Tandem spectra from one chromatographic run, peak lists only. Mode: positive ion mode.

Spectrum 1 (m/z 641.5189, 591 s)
strong (>30%): 145.063 237.225 266.251 294.247
medium (5-30%): 106.051 163.073 219.212 238.229 267.255 284.262 295.252 312.258 381.279 382.283 399.291 400.295
weak (<5%): 95.088 111.116 121.103 135.119 146.064 238.258 313.261 330.268 623.508 639.470

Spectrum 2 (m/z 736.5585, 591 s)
strong (>30%): 454.299 736.557
medium (5-30%): 455.301
weak (<5%): 268.304 310.326 313.189 436.286 456.311 733.518 734.542

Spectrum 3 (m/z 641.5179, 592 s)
strong (>30%): 145.063 237.224 266.250 294.246 381.277
medium (5-30%): 106.052 121.103 163.073 238.227 267.255 295.250 312.257 399.291 623.504 639.470
weak (<5%): 97.104 111.116 116.037 219.213 282.247 284.260 308.264 313.259 330.267 382.285 400.286 624.511 639.596

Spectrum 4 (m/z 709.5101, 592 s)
strong (>30%): 709.511
medium (5-30%): 414.306
weak (<5%): 133.087 142.941 149.135 158.084 161.136 175.151 177.113 199.150 201.166 211.152 215.180 229.160 229.198 231.178 304.197 321.261 339.271 454.303 455.304 569.392 706.305 706.530 707.176 707.475 707.552 707.974

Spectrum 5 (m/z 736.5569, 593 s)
strong (>30%): 454.299 736.556
medium (5-30%): 268.306 455.306 734.544
weak (<5%): 310.324 436.289 456.302 569.392

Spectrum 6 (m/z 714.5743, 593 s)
strong (>30%): 339.272 414.306
medium (5-30%): 149.134 158.082 175.151 201.165 215.181 252.163 321.264 340.273 415.309 416.312 711.518 712.523
weak (<5%): 135.120 147.119 159.119 161.134 203.147 216.185 229.163 238.144 254.215 257.190 304.197 306.213 322.265

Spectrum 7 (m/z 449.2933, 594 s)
strong (>30%): 187.039 449.293
weak (<5%): 188.044

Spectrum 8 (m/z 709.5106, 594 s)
strong (>30%): 569.393 709.510
medium (5-30%): 142.938 339.273 414.307 454.303 570.394 707.171 707.490
weak (<5%): 89.062 133.088 135.120 147.083 149.136 158.083 159.119 161.134 175.153 211.150 215.180 238.150 277.221 297.224 321.255 483.341 571.391 706.521 707.434

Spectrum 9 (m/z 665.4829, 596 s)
strong (>30%): 663.500 665.483
weak (<5%): 128.035 357.283 358.285 421.272 422.276 576.466 577.475 645.489 662.509 662.599 663.589 663.945

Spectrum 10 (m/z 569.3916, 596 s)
strong (>30%): 569.391
medium (5-30%): 282.283
weak (<5%): 109.104 144.037 149.134 164.923 264.273 283.281 310.317 311.305 401.210 550.540 566.340 566.576 567.382 567.505

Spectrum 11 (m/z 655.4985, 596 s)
strong (>30%): 655.499
medium (5-30%): 319.230
weak (<5%): 95.087 149.096 149.136 165.131 175.150 237.226 259.215 277.218 294.207 305.253 320.233 321.255 337.280 338.278 355.268 357.284 361.239 371.260 375.255 376.311 478.280 569.381 597.454 599.487 652.470 653.493

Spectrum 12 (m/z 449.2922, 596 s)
strong (>30%): 187.039 449.292
weak (<5%): 165.094 205.048 337.167 447.298

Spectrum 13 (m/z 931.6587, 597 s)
strong (>30%): 931.659
weak (<5%): 307.264 308.270 927.704 928.708

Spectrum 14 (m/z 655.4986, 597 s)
strong (>30%): 655.498
medium (5-30%): 319.228 371.263 375.259
weak (<5%): 93.071 121.102 135.117 143.087 163.150 222.884 233.232 277.219 294.211 294.249 295.228 309.264 320.238 321.274 337.280 338.287 355.267 356.269 357.285 358.282 359.300 372.271 373.268 376.257

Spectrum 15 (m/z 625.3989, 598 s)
strong (>30%): 622.036
medium (5-30%): 540.013 623.039 625.400
weak (<5%): 477.994 558.025

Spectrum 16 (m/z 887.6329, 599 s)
strong (>30%): 887.632
weak (<5%): 269.250 277.218 307.267 308.272 883.681

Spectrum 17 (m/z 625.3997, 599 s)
strong (>30%): 622.036
medium (5-30%): 540.011 622.459 623.038 625.399
weak (<5%): 475.996 477.995 558.023

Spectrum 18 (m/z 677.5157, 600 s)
strong (>30%): 677.516
medium (5-30%): 435.288 590.483
weak (<5%): 128.034 348.255 417.279 418.282 436.293 437.294 538.528 544.470 572.478 573.483 591.486 592.494 615.512 659.507 660.505 674.513 675.516

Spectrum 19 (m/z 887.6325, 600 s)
strong (>30%): 887.632
weak (<5%): 307.268 308.270 883.679 884.679

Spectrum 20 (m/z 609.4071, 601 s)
strong (>30%): 109.103 119.088 121.103 131.089 133.103 135.119 145.103 147.119 157.103 159.120 169.104 171.120 173.134 175.151 183.122 185.135 195.118 197.135 199.150 209.137 211.152 223.150 458.360 550.423 607.526
medium (5-30%): 143.088 551.430 609.410

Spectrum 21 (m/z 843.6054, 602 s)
strong (>30%): 843.606
weak (<5%): 307.268 308.272 677.515 678.524

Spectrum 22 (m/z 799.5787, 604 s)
strong (>30%): 799.579
weak (<5%): 269.252 307.268 308.269

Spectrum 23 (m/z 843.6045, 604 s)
strong (>30%): 843.605
medium (5-30%): 675.503
weak (<5%): 269.251 277.221 278.225 308.272 676.510 677.519 678.523 679.533 680.549 841.567

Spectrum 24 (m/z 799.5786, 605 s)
strong (>30%): 799.579

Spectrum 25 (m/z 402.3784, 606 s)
strong (>30%): 402.378
medium (5-30%): 95.087 105.071 107.087 109.103 121.103 123.118 133.105 135.121 147.118 149.135 161.136 162.135 175.150 243.213 293.138 369.356 384.357
weak (<5%): 91.055 97.106 140.109 189.167 215.179 229.197 370.365

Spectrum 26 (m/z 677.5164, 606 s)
strong (>30%): 675.506 677.515
medium (5-30%): 357.283 435.290 590.482
weak (<5%): 81.071 128.031 135.119 184.894 281.251 305.255 306.274 309.266 321.248 337.237 348.260 355.270 358.290 397.276 418.276 436.288 471.356 538.521 591.480 659.509 660.503 674.521

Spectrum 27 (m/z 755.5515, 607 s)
strong (>30%): 755.552
weak (<5%): 696.602

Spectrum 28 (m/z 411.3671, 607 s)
strong (>30%): 97.066 109.067 411.364
medium (5-30%): 69.073 95.087 107.085 109.103 110.071 121.104 123.082 123.116 133.104 135.120 145.104 149.135 159.116 161.135 163.113 163.150 173.135 175.152 177.131 185.134 215.180 217.160 241.198 271.213 313.254

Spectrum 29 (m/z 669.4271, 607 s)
strong (>30%): 669.426
weak (<5%): 95.083 225.225 268.192 355.269 373.240 374.244 471.351 522.315 666.623 666.931 667.430 667.499 667.596

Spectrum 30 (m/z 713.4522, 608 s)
strong (>30%): 711.528 713.452
weak (<5%): 269.253

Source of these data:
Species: Homo sapiens
Mass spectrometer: maXis
Preparation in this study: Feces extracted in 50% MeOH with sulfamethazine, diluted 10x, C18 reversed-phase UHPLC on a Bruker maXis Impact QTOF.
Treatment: with buffer
Clinical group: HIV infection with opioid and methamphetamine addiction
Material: feces
Extract: 50% methanol
Method: C18 RP-UHPLC, Bruker maXis Impact
Title: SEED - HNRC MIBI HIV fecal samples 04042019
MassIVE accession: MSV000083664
